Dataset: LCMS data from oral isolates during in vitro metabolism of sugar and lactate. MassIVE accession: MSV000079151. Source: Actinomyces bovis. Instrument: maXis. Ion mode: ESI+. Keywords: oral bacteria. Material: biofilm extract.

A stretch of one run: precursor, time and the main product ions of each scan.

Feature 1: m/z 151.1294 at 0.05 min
90.976 (0.07) 107.068 (0.07) 108.987 (0.07) 120.077 (0.14) 132.006 (0.13) 134.096 (0.28) 134.940 (0.08) 135.102 (1.00) 136.109 (0.13) 151.129 (0.15)

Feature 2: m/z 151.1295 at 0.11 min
107.072 (0.03) 118.067 (0.05) 120.082 (0.08) 121.081 (0.04) 122.091 (0.04) 132.003 (0.07) 134.095 (0.37) 135.104 (1.00) 136.107 (0.10) 151.130 (0.16)

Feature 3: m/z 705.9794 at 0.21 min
469.981 (0.09) 502.014 (0.12) 507.160 (0.10) 589.023 (0.12) 602.044 (0.09) 644.011 (1.00) 645.009 (0.26) 678.012 (0.10) 692.019 (0.11) 705.982 (0.11)

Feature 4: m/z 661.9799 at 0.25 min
124.918 (0.05) 390.883 (0.04) 411.870 (0.05) 434.845 (0.04) 489.144 (0.05) 571.910 (0.04) 595.829 (0.04) 640.977 (0.07) 659.983 (1.00) 661.987 (0.28)

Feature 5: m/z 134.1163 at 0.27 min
90.090 (0.05) 102.005 (0.07) 115.952 (0.03) 116.069 (0.06) 119.033 (0.10) 121.089 (0.04) 134.116 (1.00)

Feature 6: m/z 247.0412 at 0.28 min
98.977 (0.13) 115.038 (0.13) 130.996 (0.13) 167.037 (0.14) 170.980 (0.13) 191.039 (0.14) 200.042 (0.26) 212.015 (0.13) 229.032 (0.19) 247.041 (1.00)

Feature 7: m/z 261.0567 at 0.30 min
168.005 (0.05) 170.034 (0.05) 170.986 (0.06) 198.081 (0.05) 203.053 (0.07) 209.060 (0.05) 229.030 (0.20) 230.035 (0.05) 243.049 (0.10) 261.057 (1.00)

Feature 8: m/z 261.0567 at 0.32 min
98.984 (0.09) 148.024 (0.09) 152.031 (0.09) 161.024 (0.10) 166.025 (0.08) 191.980 (0.09) 220.930 (0.08) 229.033 (0.23) 246.822 (0.10) 261.057 (1.00)

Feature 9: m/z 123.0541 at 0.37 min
104.009 (0.09) 105.071 (0.08) 106.024 (0.07) 106.067 (0.08) 123.054 (1.00)

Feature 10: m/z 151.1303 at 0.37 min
104.050 (0.08) 107.071 (0.08) 115.934 (0.05) 120.083 (0.15) 128.979 (0.05) 132.003 (0.06) 134.095 (0.64) 135.104 (1.00) 136.106 (0.17) 151.130 (0.35)

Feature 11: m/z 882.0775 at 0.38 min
201.033 (0.07) 229.033 (0.13) 261.058 (1.00) 262.057 (0.10) 558.919 (0.06) 603.020 (0.07) 619.920 (0.07) 644.010 (0.11) 707.311 (0.07) 770.926 (0.07)

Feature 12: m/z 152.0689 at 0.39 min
110.975 (0.04) 120.081 (0.12) 121.083 (0.07) 132.005 (0.06) 134.096 (0.31) 135.104 (0.71) 136.109 (0.20) 148.116 (0.04) 150.075 (0.14) 150.127 (1.00)

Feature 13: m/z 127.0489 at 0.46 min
96.960 (0.08) 100.989 (0.07) 109.042 (0.07) 110.023 (0.14) 110.049 (0.12) 110.972 (0.10) 111.024 (0.08) 127.049 (1.00)

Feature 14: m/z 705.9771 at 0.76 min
134.996 (0.11) 228.999 (0.16) 337.971 (0.11) 366.868 (0.12) 393.962 (0.09) 635.150 (0.11) 644.012 (1.00) 645.012 (0.29) 703.996 (0.11) 705.972 (0.24)

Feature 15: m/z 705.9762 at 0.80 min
329.944 (0.10) 381.854 (0.09) 416.958 (0.10) 417.361 (0.09) 434.081 (0.11) 483.915 (0.15) 644.009 (1.00) 645.007 (0.22) 645.874 (0.10) 705.968 (0.21)

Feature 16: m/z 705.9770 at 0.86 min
135.003 (0.15) 422.417 (0.12) 442.459 (0.19) 455.991 (0.15) 492.698 (0.19) 494.913 (0.14) 575.232 (0.14) 644.011 (1.00) 645.010 (0.33) 705.972 (0.19)

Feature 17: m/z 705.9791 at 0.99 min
360.934 (0.14) 391.001 (0.16) 406.014 (0.19) 414.929 (0.13) 510.814 (0.14) 615.463 (0.15) 638.762 (0.13) 644.009 (1.00) 644.883 (0.13) 645.013 (0.29)

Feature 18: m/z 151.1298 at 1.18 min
103.954 (0.08) 110.975 (0.11) 120.081 (0.17) 132.003 (0.14) 134.098 (0.19) 134.940 (0.07) 135.103 (1.00) 136.109 (0.12) 136.127 (0.07) 151.130 (0.16)

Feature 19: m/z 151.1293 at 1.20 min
89.935 (0.05) 91.057 (0.05) 93.074 (0.05) 120.081 (0.11) 132.004 (0.05) 133.092 (0.07) 134.095 (0.58) 135.103 (1.00) 136.108 (0.24) 151.129 (0.27)

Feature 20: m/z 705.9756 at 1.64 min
284.095 (0.11) 308.831 (0.11) 457.974 (0.11) 475.012 (0.10) 565.138 (0.10) 582.008 (0.13) 602.023 (0.18) 644.009 (1.00) 645.014 (0.40) 705.982 (0.34)

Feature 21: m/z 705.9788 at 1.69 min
473.483 (0.10) 504.868 (0.08) 519.456 (0.09) 558.017 (0.08) 582.539 (0.08) 602.019 (0.12) 629.385 (0.11) 644.010 (1.00) 644.074 (0.08) 645.009 (0.21)

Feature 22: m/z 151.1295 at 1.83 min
120.080 (0.13) 121.084 (0.09) 122.017 (0.08) 132.003 (0.14) 134.073 (0.09) 134.095 (0.30) 135.103 (1.00) 136.106 (0.15) 142.025 (0.08) 151.131 (0.35)

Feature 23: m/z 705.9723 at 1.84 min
430.357 (0.13) 486.963 (0.13) 521.994 (0.10) 582.006 (0.10) 602.049 (0.11) 623.925 (0.11) 644.007 (1.00) 645.002 (0.13) 645.016 (0.21) 646.005 (0.12)

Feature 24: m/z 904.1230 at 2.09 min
224.894 (0.03) 283.104 (0.23) 284.112 (0.09) 305.096 (0.03) 553.878 (0.03) 644.011 (1.00) 645.014 (0.13) 694.901 (0.04) 711.834 (0.03) 756.451 (0.04)

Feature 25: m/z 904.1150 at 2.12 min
278.976 (0.13) 283.108 (0.11) 284.114 (0.20) 350.037 (0.14) 458.929 (0.17) 622.991 (0.14) 644.010 (1.00) 645.016 (0.38) 647.008 (0.11) 835.151 (0.17)

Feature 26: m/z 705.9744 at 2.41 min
435.006 (0.15) 445.487 (0.13) 526.501 (0.15) 542.944 (0.13) 623.043 (0.14) 636.104 (0.12) 644.007 (1.00) 645.010 (0.24) 670.859 (0.14) 705.977 (0.35)

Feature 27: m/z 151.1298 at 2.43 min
104.007 (0.11) 107.047 (0.08) 116.125 (0.09) 132.003 (0.09) 134.096 (0.34) 135.103 (1.00) 136.106 (0.08) 136.932 (0.08) 148.111 (0.08) 151.130 (0.37)

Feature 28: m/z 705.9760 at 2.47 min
336.363 (0.11) 395.445 (0.12) 433.828 (0.12) 477.841 (0.11) 547.582 (0.10) 602.011 (0.24) 622.024 (0.13) 644.007 (1.00) 645.008 (0.38) 705.978 (0.16)

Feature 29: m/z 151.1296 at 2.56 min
106.064 (0.07) 110.001 (0.07) 120.080 (0.16) 128.025 (0.07) 132.001 (0.17) 134.096 (0.49) 135.103 (1.00) 136.110 (0.25) 139.012 (0.07) 151.131 (0.42)

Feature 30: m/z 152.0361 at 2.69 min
106.989 (0.08) 120.080 (0.17) 128.015 (0.07) 131.001 (0.08) 132.005 (0.10) 134.095 (0.26) 135.104 (0.72) 136.107 (0.15) 148.062 (0.09) 150.127 (1.00)

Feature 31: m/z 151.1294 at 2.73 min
92.050 (0.05) 98.973 (0.06) 107.074 (0.05) 120.080 (0.07) 134.096 (0.31) 135.103 (1.00) 136.107 (0.15) 137.107 (0.10) 148.111 (0.09) 151.131 (0.24)

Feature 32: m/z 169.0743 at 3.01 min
110.974 (0.12) 115.054 (0.12) 119.021 (0.08) 125.984 (0.06) 128.985 (0.13) 137.032 (0.06) 139.109 (0.06) 141.056 (0.05) 167.140 (0.06) 169.075 (1.00)

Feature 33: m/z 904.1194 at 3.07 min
169.085 (0.07) 283.103 (0.28) 285.118 (0.07) 355.015 (0.07) 384.464 (0.07) 560.770 (0.07) 644.008 (1.00) 644.125 (0.07) 645.014 (0.14) 741.018 (0.07)

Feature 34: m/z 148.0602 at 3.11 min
106.003 (0.16) 108.998 (0.10) 118.068 (0.10) 120.077 (0.08) 122.017 (0.09) 128.945 (0.12) 130.960 (0.10) 132.001 (0.27) 134.095 (0.36) 135.104 (1.00)

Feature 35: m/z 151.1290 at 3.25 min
104.011 (0.06) 107.074 (0.10) 110.043 (0.06) 120.079 (0.17) 122.094 (0.09) 132.003 (0.06) 134.097 (0.52) 135.104 (1.00) 136.106 (0.24) 151.131 (0.11)

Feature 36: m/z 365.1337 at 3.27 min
151.088 (0.15) 167.086 (0.17) 190.950 (0.12) 257.149 (0.13) 270.970 (0.12) 299.091 (0.12) 303.929 (0.15) 343.872 (0.11) 359.151 (0.12) 365.134 (1.00)

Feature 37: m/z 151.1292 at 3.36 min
105.057 (0.06) 110.975 (0.07) 122.058 (0.06) 128.020 (0.09) 132.004 (0.18) 134.096 (0.45) 135.103 (1.00) 136.105 (0.13) 137.114 (0.10) 151.131 (0.23)

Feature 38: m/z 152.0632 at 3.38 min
91.052 (0.06) 116.935 (0.05) 118.063 (0.05) 120.081 (0.13) 134.095 (0.16) 134.939 (0.05) 135.103 (0.47) 136.106 (0.12) 143.061 (0.06) 150.127 (1.00)

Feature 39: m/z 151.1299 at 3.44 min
103.049 (0.09) 108.083 (0.09) 120.075 (0.19) 121.069 (0.11) 132.004 (0.20) 134.095 (0.43) 135.103 (1.00) 136.107 (0.25) 144.077 (0.10) 151.129 (0.30)

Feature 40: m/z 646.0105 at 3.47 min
129.968 (0.02) 285.079 (0.02) 386.927 (0.02) 454.458 (0.02) 491.118 (0.02) 502.206 (0.02) 532.898 (0.02) 561.935 (0.02) 644.011 (1.00) 646.014 (0.12)

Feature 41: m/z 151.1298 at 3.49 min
107.076 (0.07) 118.963 (0.08) 120.077 (0.20) 128.022 (0.09) 132.087 (0.07) 133.951 (0.07) 134.096 (0.43) 135.104 (1.00) 136.106 (0.25) 151.132 (0.18)

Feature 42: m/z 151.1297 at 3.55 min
108.087 (0.06) 120.080 (0.18) 120.111 (0.07) 130.062 (0.06) 134.062 (0.07) 134.094 (0.54) 134.147 (0.08) 135.103 (1.00) 136.109 (0.16) 151.130 (0.08)

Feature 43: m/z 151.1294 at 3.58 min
106.067 (0.09) 107.072 (0.08) 116.057 (0.07) 120.080 (0.26) 128.020 (0.06) 132.003 (0.08) 134.097 (0.36) 135.103 (1.00) 136.108 (0.14) 151.132 (0.29)

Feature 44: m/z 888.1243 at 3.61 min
267.110 (1.00) 295.157 (0.12) 463.438 (0.15) 543.167 (0.12) 580.840 (0.12) 644.014 (0.92) 645.100 (0.12) 658.346 (0.12) 706.491 (0.12) 728.314 (0.13)

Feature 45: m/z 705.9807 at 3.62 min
371.127 (0.16) 372.885 (0.16) 432.445 (0.14) 480.965 (0.17) 621.819 (0.13) 643.837 (0.14) 644.009 (1.00) 645.003 (0.30) 646.005 (0.13) 705.985 (0.14)

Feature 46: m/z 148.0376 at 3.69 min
106.008 (0.11) 110.010 (0.12) 120.076 (0.05) 124.015 (0.50) 128.945 (0.08) 128.986 (0.05) 132.000 (0.24) 134.096 (0.48) 135.103 (1.00)

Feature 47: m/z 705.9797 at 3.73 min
135.022 (0.12) 339.190 (0.13) 566.094 (0.12) 573.577 (0.13) 582.016 (0.12) 602.018 (0.14) 644.010 (1.00) 645.008 (0.28) 646.005 (0.12) 648.841 (0.13)

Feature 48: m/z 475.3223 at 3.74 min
188.978 (0.10) 197.985 (0.08) 258.990 (0.09) 318.978 (0.10) 328.258 (0.12) 341.077 (0.10) 377.008 (0.09) 399.205 (0.09) 400.096 (0.10) 475.323 (1.00)

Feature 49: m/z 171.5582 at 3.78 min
91.055 (0.20) 110.975 (0.14) 120.045 (0.13) 132.004 (0.36) 138.058 (0.38) 142.039 (0.33) 150.013 (0.33) 151.044 (0.32) 160.050 (1.00) 169.058 (0.44)

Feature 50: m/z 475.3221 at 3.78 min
172.111 (0.07) 187.119 (0.07) 233.055 (0.08) 267.109 (0.14) 302.083 (0.09) 319.097 (0.15) 393.062 (0.08) 421.878 (0.08) 452.554 (0.09) 475.323 (1.00)

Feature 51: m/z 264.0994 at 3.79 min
101.951 (0.14) 160.048 (0.16) 200.117 (0.15) 206.999 (0.15) 216.931 (0.16) 219.890 (0.15) 227.793 (0.19) 236.957 (0.14) 245.124 (0.16) 264.100 (1.00)

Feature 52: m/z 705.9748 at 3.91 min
388.946 (0.10) 431.874 (0.08) 539.199 (0.09) 581.997 (0.08) 644.012 (1.00) 644.957 (0.10) 645.015 (0.32) 646.021 (0.10) 675.052 (0.11) 705.975 (0.09)

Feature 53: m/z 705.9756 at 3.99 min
226.120 (0.13) 276.919 (0.13) 356.851 (0.14) 364.417 (0.14) 583.207 (0.13) 595.935 (0.18) 599.941 (0.13) 644.010 (1.00) 645.020 (0.18) 664.852 (0.13)

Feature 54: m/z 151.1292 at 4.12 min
106.064 (0.04) 115.055 (0.04) 120.080 (0.17) 132.000 (0.04) 134.096 (0.33) 135.103 (1.00) 136.106 (0.20) 148.111 (0.07) 148.975 (0.04) 151.129 (0.24)

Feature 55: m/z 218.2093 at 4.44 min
130.071 (0.03) 134.943 (0.03) 143.087 (0.04) 166.030 (0.03) 179.970 (0.03) 190.978 (0.04) 193.002 (0.05) 200.201 (0.10) 201.206 (0.05) 218.210 (1.00)

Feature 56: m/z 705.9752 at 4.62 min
253.983 (0.11) 294.965 (0.14) 302.176 (0.10) 412.961 (0.11) 507.819 (0.11) 582.016 (0.11) 582.871 (0.12) 594.411 (0.11) 644.010 (1.00) 647.028 (0.18)

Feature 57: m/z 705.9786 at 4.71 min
321.386 (0.15) 328.991 (0.12) 377.995 (0.16) 473.977 (0.12) 504.877 (0.13) 515.901 (0.11) 541.902 (0.14) 644.010 (1.00) 645.007 (0.14) 646.021 (0.12)

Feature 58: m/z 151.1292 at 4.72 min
108.077 (0.08) 118.068 (0.05) 120.079 (0.25) 121.089 (0.05) 122.017 (0.05) 132.009 (0.05) 134.096 (0.37) 135.104 (1.00) 136.107 (0.25) 151.130 (0.21)

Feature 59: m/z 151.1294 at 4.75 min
88.014 (0.06) 104.009 (0.05) 118.963 (0.08) 120.080 (0.25) 122.094 (0.05) 134.096 (0.57) 135.103 (1.00) 136.109 (0.15) 139.095 (0.06) 151.132 (0.11)

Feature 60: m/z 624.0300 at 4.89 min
393.970 (0.06) 413.980 (0.03) 455.987 (0.05) 475.995 (0.03) 477.989 (0.05) 540.007 (0.11) 541.014 (0.03) 558.017 (0.04) 622.029 (1.00) 624.029 (0.03)

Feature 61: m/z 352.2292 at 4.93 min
184.064 (0.13) 229.927 (0.12) 237.120 (0.12) 249.194 (0.13) 253.986 (0.13) 278.135 (0.12) 292.201 (0.33) 313.211 (0.12) 316.995 (0.13) 352.232 (1.00)

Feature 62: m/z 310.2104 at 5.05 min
111.983 (0.19) 140.063 (0.17) 158.095 (0.17) 191.063 (0.18) 234.132 (0.15) 250.177 (1.00) 251.180 (0.28) 252.178 (0.23) 278.996 (0.17) 289.064 (0.17)

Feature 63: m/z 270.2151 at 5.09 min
130.066 (0.10) 135.114 (0.11) 182.193 (0.09) 190.019 (0.09) 202.911 (0.10) 210.184 (0.70) 211.189 (0.16) 227.210 (1.00) 245.114 (0.10) 265.964 (0.09)

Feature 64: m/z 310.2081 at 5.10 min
132.967 (0.08) 149.006 (0.08) 160.983 (0.11) 186.883 (0.08) 221.147 (0.09) 250.178 (1.00) 251.180 (0.24) 261.762 (0.10) 283.968 (0.10) 310.208 (0.09)

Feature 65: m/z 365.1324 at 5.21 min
109.066 (0.17) 121.067 (0.19) 238.996 (0.17) 256.973 (0.18) 262.032 (0.16) 288.111 (0.17) 289.000 (0.19) 291.887 (0.18) 316.949 (0.21) 365.136 (1.00)

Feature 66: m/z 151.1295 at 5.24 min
120.080 (0.16) 121.082 (0.03) 122.096 (0.07) 128.020 (0.04) 132.004 (0.05) 134.096 (0.35) 135.104 (1.00) 136.107 (0.16) 148.109 (0.08) 151.130 (0.23)

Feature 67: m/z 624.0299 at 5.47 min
289.940 (0.03) 331.956 (0.03) 393.970 (0.04) 455.989 (0.04) 475.990 (0.04) 477.986 (0.03) 540.005 (0.11) 558.016 (0.04) 622.029 (1.00) 624.034 (0.03)

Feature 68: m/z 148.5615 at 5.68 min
106.065 (0.05) 120.081 (0.04) 121.082 (0.05) 124.015 (0.08) 128.981 (0.05) 134.095 (0.27) 135.104 (1.00) 136.107 (0.08) 140.960 (0.05) 147.036 (0.06)

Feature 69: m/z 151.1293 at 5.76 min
105.030 (0.03) 106.062 (0.03) 120.080 (0.07) 121.085 (0.03) 122.062 (0.07) 134.095 (0.31) 135.104 (1.00) 136.107 (0.19) 147.011 (0.03) 151.130 (0.28)

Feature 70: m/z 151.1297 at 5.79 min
107.072 (0.03) 120.080 (0.14) 121.083 (0.04) 122.098 (0.06) 132.001 (0.05) 134.096 (0.46) 135.104 (1.00) 136.108 (0.15) 149.123 (0.03) 151.131 (0.18)

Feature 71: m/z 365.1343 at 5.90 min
107.969 (0.15) 168.979 (0.17) 201.979 (0.19) 268.007 (0.14) 280.897 (0.15) 304.255 (0.15) 309.969 (0.14) 348.108 (0.16) 363.150 (0.14) 365.133 (1.00)

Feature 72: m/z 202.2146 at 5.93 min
101.947 (0.09) 106.034 (0.09) 146.994 (0.08) 150.951 (0.08) 155.057 (0.08) 159.973 (0.08) 174.036 (0.09) 180.983 (0.12) 187.992 (0.10) 202.216 (1.00)

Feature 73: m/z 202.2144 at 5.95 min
101.950 (0.14) 116.948 (0.13) 130.953 (0.14) 137.966 (0.15) 158.960 (0.20) 158.993 (0.14) 160.001 (0.14) 178.999 (0.14) 187.062 (0.19) 202.216 (1.00)

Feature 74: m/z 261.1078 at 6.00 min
97.062 (0.09) 109.097 (0.09) 163.013 (0.10) 176.986 (0.12) 180.950 (0.10) 186.921 (0.09) 188.921 (0.09) 189.983 (0.10) 195.919 (0.09) 261.110 (1.00)

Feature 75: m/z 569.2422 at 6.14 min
160.041 (0.15) 263.138 (1.00) 264.136 (0.31) 403.028 (0.16) 417.503 (0.15) 449.010 (0.19) 479.042 (0.15) 541.257 (0.16) 551.240 (0.21) 569.245 (0.20)

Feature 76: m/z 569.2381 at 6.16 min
120.080 (0.21) 181.096 (0.08) 183.980 (0.06) 263.138 (1.00) 264.139 (0.13) 265.150 (0.08) 289.101 (0.10) 404.164 (0.11) 410.206 (0.08) 551.237 (0.13)

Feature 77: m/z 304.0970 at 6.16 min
103.051 (0.20) 112.988 (0.36) 120.080 (0.41) 128.063 (0.21) 167.016 (0.23) 193.065 (0.34) 218.100 (0.20) 233.028 (0.30) 269.129 (0.22) 304.098 (1.00)

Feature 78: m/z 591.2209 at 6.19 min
188.074 (0.08) 301.095 (0.10) 302.100 (0.06) 347.102 (0.17) 365.999 (0.05) 426.132 (0.05) 444.155 (0.39) 445.155 (0.10) 446.153 (0.09) 591.224 (1.00)

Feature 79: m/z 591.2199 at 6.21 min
138.050 (0.11) 301.099 (0.20) 311.093 (0.08) 347.103 (0.29) 348.108 (0.13) 400.166 (0.08) 444.154 (0.69) 445.157 (0.09) 446.161 (0.09) 591.222 (1.00)

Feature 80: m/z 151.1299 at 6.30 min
105.969 (0.03) 110.012 (0.03) 118.070 (0.03) 120.080 (0.11) 122.948 (0.03) 129.062 (0.03) 134.096 (0.33) 135.104 (1.00) 136.107 (0.12) 151.132 (0.18)

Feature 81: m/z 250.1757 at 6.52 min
106.996 (0.09) 128.949 (0.09) 138.951 (0.09) 176.957 (0.09) 191.044 (0.09) 196.170 (0.10) 215.918 (0.10) 221.105 (0.10) 223.098 (0.10) 250.176 (1.00)

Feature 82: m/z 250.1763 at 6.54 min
126.935 (0.15) 128.963 (0.16) 136.079 (0.14) 158.975 (0.17) 165.083 (0.12) 167.081 (0.13) 184.967 (0.12) 189.025 (0.15) 217.002 (0.12) 250.177 (1.00)

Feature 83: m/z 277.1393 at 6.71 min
128.945 (0.10) 193.976 (0.09) 201.042 (0.33) 212.942 (0.15) 213.917 (0.12) 219.059 (0.09) 222.089 (0.11) 248.124 (0.12) 260.119 (0.10) 277.142 (1.00)

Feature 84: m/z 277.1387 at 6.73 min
151.970 (0.10) 169.982 (0.15) 171.014 (0.13) 193.993 (0.11) 210.947 (0.10) 210.967 (0.12) 212.945 (0.12) 231.024 (0.09) 231.175 (0.10) 277.139 (1.00)

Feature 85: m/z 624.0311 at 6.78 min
125.991 (0.05) 393.972 (0.07) 413.978 (0.04) 455.985 (0.05) 475.993 (0.04) 477.987 (0.05) 540.005 (0.16) 558.016 (0.05) 622.029 (1.00) 624.038 (0.05)

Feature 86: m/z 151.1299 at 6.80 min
77.033 (0.03) 107.076 (0.04) 108.078 (0.03) 118.065 (0.03) 120.080 (0.13) 132.087 (0.03) 134.095 (0.40) 135.104 (1.00) 136.107 (0.15) 151.131 (0.26)

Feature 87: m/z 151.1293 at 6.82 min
103.052 (0.03) 108.078 (0.03) 117.066 (0.05) 120.079 (0.11) 122.097 (0.02) 134.096 (0.24) 135.104 (1.00) 136.107 (0.12) 138.091 (0.03) 151.131 (0.20)

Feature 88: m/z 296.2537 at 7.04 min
174.993 (0.08) 196.119 (0.09) 200.131 (0.08) 207.059 (0.08) 231.166 (0.10) 242.247 (0.08) 257.075 (0.08) 257.246 (0.18) 272.923 (0.08) 296.256 (1.00)

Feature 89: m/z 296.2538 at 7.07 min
132.018 (0.12) 158.925 (0.16) 165.961 (0.12) 166.847 (0.15) 176.936 (0.12) 230.093 (0.13) 233.992 (0.13) 264.069 (0.13) 275.262 (0.13) 296.256 (1.00)

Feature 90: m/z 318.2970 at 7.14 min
111.947 (0.15) 120.044 (0.14) 130.930 (0.14) 132.083 (0.14) 241.130 (0.15) 256.261 (0.21) 256.884 (0.14) 257.269 (0.20) 285.119 (0.15) 318.298 (1.00)

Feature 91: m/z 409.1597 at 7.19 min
144.056 (0.11) 147.028 (0.12) 205.990 (0.12) 207.097 (0.10) 239.067 (0.12) 241.851 (0.10) 267.102 (0.12) 358.952 (0.10) 364.448 (0.10) 409.163 (1.00)

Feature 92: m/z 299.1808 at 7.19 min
109.104 (0.10) 166.942 (0.09) 200.988 (0.10) 214.913 (0.11) 255.947 (0.12) 257.244 (0.15) 258.262 (0.14) 267.111 (0.09) 281.108 (0.10) 299.182 (1.00)

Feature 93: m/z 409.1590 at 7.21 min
203.984 (0.05) 229.158 (0.06) 282.053 (0.06) 348.955 (0.07) 359.242 (0.06) 379.179 (0.05) 386.309 (0.06) 403.996 (0.05) 406.247 (0.06) 409.162 (1.00)

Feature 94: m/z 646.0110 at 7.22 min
295.104 (0.09) 407.801 (0.07) 409.165 (0.12) 410.160 (0.09) 461.246 (0.07) 540.823 (0.06) 582.205 (0.06) 582.245 (0.08) 644.011 (1.00) 644.260 (0.06)

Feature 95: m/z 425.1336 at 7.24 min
135.008 (0.09) 170.996 (0.09) 180.918 (0.09) 238.017 (0.10) 289.932 (0.11) 313.148 (0.08) 327.084 (0.09) 355.217 (0.09) 378.982 (0.09) 425.137 (1.00)

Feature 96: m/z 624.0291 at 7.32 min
331.951 (0.03) 393.970 (0.04) 415.971 (0.03) 475.990 (0.04) 477.992 (0.06) 540.004 (0.10) 541.011 (0.03) 558.017 (0.04) 622.030 (1.00) 624.032 (0.03)

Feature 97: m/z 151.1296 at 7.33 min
94.069 (0.03) 120.080 (0.15) 122.095 (0.03) 132.002 (0.04) 134.095 (0.39) 135.104 (1.00) 136.107 (0.21) 137.114 (0.04) 149.118 (0.03) 151.130 (0.21)

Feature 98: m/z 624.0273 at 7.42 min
331.949 (0.04) 393.968 (0.04) 415.969 (0.03) 455.987 (0.04) 475.992 (0.05) 477.988 (0.06) 540.006 (0.13) 558.014 (0.05) 622.029 (1.00) 624.034 (0.03)

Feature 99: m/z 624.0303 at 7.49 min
393.972 (0.05) 413.974 (0.05) 415.973 (0.03) 455.986 (0.05) 476.000 (0.04) 477.988 (0.06) 540.005 (0.15) 558.010 (0.06) 622.030 (1.00) 624.031 (0.03)

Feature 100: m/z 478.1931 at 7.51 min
284.119 (0.21) 297.121 (0.35) 331.124 (0.18) 344.135 (0.19) 390.175 (0.38) 391.175 (0.22) 450.204 (0.25) 460.183 (0.30) 461.186 (0.20) 478.197 (1.00)
